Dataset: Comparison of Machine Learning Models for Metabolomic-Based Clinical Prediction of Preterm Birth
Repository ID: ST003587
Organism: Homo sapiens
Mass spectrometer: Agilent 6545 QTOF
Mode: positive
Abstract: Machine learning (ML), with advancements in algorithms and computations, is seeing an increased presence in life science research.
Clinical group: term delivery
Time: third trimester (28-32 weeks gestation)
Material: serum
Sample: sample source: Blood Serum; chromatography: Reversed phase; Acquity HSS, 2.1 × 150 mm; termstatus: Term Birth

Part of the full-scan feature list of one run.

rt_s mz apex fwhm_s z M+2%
598 639.384 4.8e2 3 - -
598 363.156 4.8e2 4 - -
598 568.335 4.5e2 4 - -
598 484.383 4.5e2 7 - -
599 185.588 3.1e3 5 2 -
599 194.593 2.4e3 4 - -
599 370.258 2.3e3 4 1 -
599 332.221 1.8e3 4 1 -
599 328.179 1.8e3 4 2 -
599 546.354 8.5e2 5 - -
599 269.138 6.9e2 4 - -
599 297.240 5.3e2 4 - -
599 209.117 7.7e2 4 - -
599 117.959 7.0e2 156 - -
599 629.397 1.0e3 11 2 -
599 157.083 6.7e2 18 - -
600 195.095 5.2e2 5 - -
600 142.976 4.9e2 17 - -
600 626.919 5.8e2 11 - -
600 437.213 4.6e2 3 - -
601 490.812 1.8e3 12 - -
601 570.355 4.7e2 6 - -
601 487.833 1.6e3 12 2 -
601 539.318 2.8e3 5 - -
601 305.208 9.0e2 15 - -
601 400.722 4.6e2 3 - -
602 476.274 2.0e3 4 1 -
602 479.319 6.0e2 11 - -
602 371.218 5.8e2 10 - -
602 495.292 7.3e2 3 - -
602 246.623 7.1e2 5 - -
602 269.208 6.7e2 13 - -
603 140.961 4.6e2 19 - -
603 327.192 1.3e3 5 1 -
603 261.182 8.3e2 7 - -
603 429.142 5.1e2 5 - -
603 457.306 5.0e2 13 - -
604 359.218 2.8e3 4 1 -
604 491.313 6.7e2 13 - -
604 674.503 7.3e2 11 - -
604 469.300 6.7e2 11 - -
604 604.906 6.5e2 12 2 -
604 607.383 1.5e3 13 - -
605 465.820 1.7e3 13 2 -
605 91.007 8.1e2 26 - -
605 607.885 7.9e2 12 - -
607 140.068 1.8e3 7 - -
607 445.312 6.4e2 7 - -
607 597.280 4.9e2 7 - -
607 515.313 2.7e3 4 2 -
607 586.308 1.9e3 4 1 -
607 580.291 1.1e3 7 1 -
607 765.986 6.8e2 3 2 -
607 534.293 6.3e2 4 1 -
607 522.796 4.7e2 4 - -
608 603.297 1.1e3 5 - -
608 991.669 9.8e2 3 1 -
608 295.644 8.4e2 5 - -
608 298.145 6.2e2 6 - -
608 296.146 6.1e2 5 - -
608 962.591 5.1e2 2 - -
608 913.604 5.0e2 11 1 -
608 297.146 1.6e3 6 2 -
608 524.298 5.9e2 5 - -
608 582.892 7.9e2 13 - -
608 540.318 7.4e2 5 2 -
608 576.279 6.6e2 5 - -
609 292.654 1.4e3 6 2 -
610 267.172 2.8e3 3 1 -
610 98.984 1.3e3 4 - -
610 312.229 8.1e2 4 - -
610 583.394 5.3e2 14 - -
610 447.276 5.0e2 3 - -
610 329.207 5.8e2 11 - -
610 663.427 5.0e2 7 - -
611 585.370 1.6e3 13 2 -
611 430.768 4.7e2 7 - -
611 435.293 5.3e2 12 - -
612 443.807 1.5e3 12 2 -
612 869.578 8.4e2 10 - -
612 630.477 7.2e2 9 1 -
612 446.786 1.9e3 12 - -
612 447.279 6.8e2 8 - -
613 563.859 1.2e3 13 - -
613 369.098 6.5e2 3 - -
614 343.223 2.2e3 4 - -
614 319.224 1.2e3 9 - -
614 373.234 1.1e3 4 - -
614 636.436 9.2e2 11 - -
614 522.354 2.7e3 5 1 -
614 563.357 2.3e3 12 1 -
614 561.382 7.0e2 11 2 -
614 321.239 4.9e2 14 - -
615 544.336 9.6e2 5 - -
615 280.654 8.0e2 6 2 -
615 405.223 5.6e2 10 - -
615 344.227 4.6e2 4 - -
616 560.880 9.8e2 12 - -
616 345.166 6.3e2 5 - -
616 825.552 1.2e3 11 - -
617 287.198 5.5e2 5 - -
617 101.949 4.9e2 16 - -
617 680.431 5.1e2 14 - -
618 142.976 4.7e2 48 - -
618 431.314 4.6e2 4 - -
618 421.793 1.3e3 10 2 -
618 204.138 1.2e3 4 - -
619 542.347 6.8e2 9 - -
619 92.503 4.7e2 84 - -
619 538.867 1.5e3 12 2 -
619 424.271 3.4e3 12 2 -
619 530.353 4.7e2 11 - -
620 826.555 4.9e2 13 - -
620 655.940 4.7e2 11 - -
620 541.344 2.8e3 13 2 -
620 371.218 8.5e2 5 - -
620 658.417 7.3e2 13 2 -
620 591.406 2.6e3 9 - -
620 409.768 5.4e2 9 - -
621 480.307 1.4e3 4 1 -
621 586.451 5.1e2 10 - -
621 178.088 2.5e3 4 2 -
621 198.601 8.7e2 3 - -
621 592.410 7.2e2 9 - -
621 502.289 6.0e2 4 - -
621 166.580 5.4e2 5 - -
622 291.161 4.7e2 3 - -
622 224.093 7.3e2 4 - -
622 347.182 7.2e2 4 - -
622 399.174 1.3e3 3 - -
622 393.157 7.8e2 4 - -
622 416.165 4.7e2 3 - -
623 438.296 5.9e2 4 - -
623 409.265 9.6e2 10 - -
623 354.263 5.3e2 6 - -
623 312.362 5.0e2 26 - -
623 795.542 1.1e3 8 1 -
623 249.184 1.0e3 4 - -
623 333.145 6.7e2 4 - -
624 285.153 2.2e3 4 2 -
624 516.854 1.5e3 13 2 -
624 513.340 9.9e2 4 1 -
624 569.299 8.6e2 3 - -
624 548.378 2.5e3 3 1 -
624 575.315 7.1e2 3 - -
625 576.409 8.8e2 3 1 -
625 365.135 7.4e2 4 - -
625 519.833 1.7e3 13 - -
625 402.258 2.3e3 13 2 -
625 399.780 4.5e2 12 - -
626 341.208 1.2e3 6 - -
626 263.198 2.5e3 5 - -
626 519.331 3.3e3 12 1 -
626 781.526 2.1e3 10 1 -
626 445.312 9.5e2 3 - -
626 508.338 5.7e2 10 - -
626 776.571 4.6e2 12 - -
626 290.639 4.5e2 6 - -
627 636.404 1.1e3 13 - -
627 401.286 2.1e3 4 1 -
627 104.107 9.9e2 6 - -
627 533.148 5.5e2 2 - -
627 633.927 5.0e2 12 - -
627 140.068 8.9e2 8 - -
628 289.641 7.6e2 6 - -
628 524.360 7.7e2 5 - -
628 636.906 7.1e2 12 2 -
629 503.258 7.2e2 4 - -
630 459.294 2.8e3 3 1 -
630 504.351 2.8e3 3 1 -
630 249.124 1.5e3 4 - -
630 497.242 6.0e2 4 - -
630 482.359 5.4e2 6 - -
630 299.161 1.9e3 3 1 -
630 322.237 9.6e2 4 - -
631 250.178 4.5e2 35 - -
631 387.249 4.8e2 5 - -
632 611.913 7.1e2 13 - -
632 498.321 5.8e2 12 - -
632 614.391 1.4e3 13 2 -
632 497.318 3.4e3 12 2 -
632 494.840 1.6e3 12 2 -
633 547.380 1.5e3 8 - -
633 371.218 8.2e2 5 - -
633 612.415 5.9e2 9 - -
633 738.504 8.8e2 10 - -
634 321.239 5.4e2 11 - -
634 737.500 2.4e3 10 - -
635 380.245 6.8e2 8 - -
635 732.544 5.2e2 10 - -
636 397.197 4.6e2 3 - -
637 589.901 7.5e2 15 - -
637 592.378 1.8e3 13 2 -
638 472.827 1.5e3 13 - -
638 401.265 1.2e3 4 - -
638 399.198 8.5e2 4 - -
638 373.234 2.7e3 4 1 -
638 396.310 9.6e2 3 - -
639 236.164 1.1e3 3 - -
639 368.278 5.9e2 3 - -
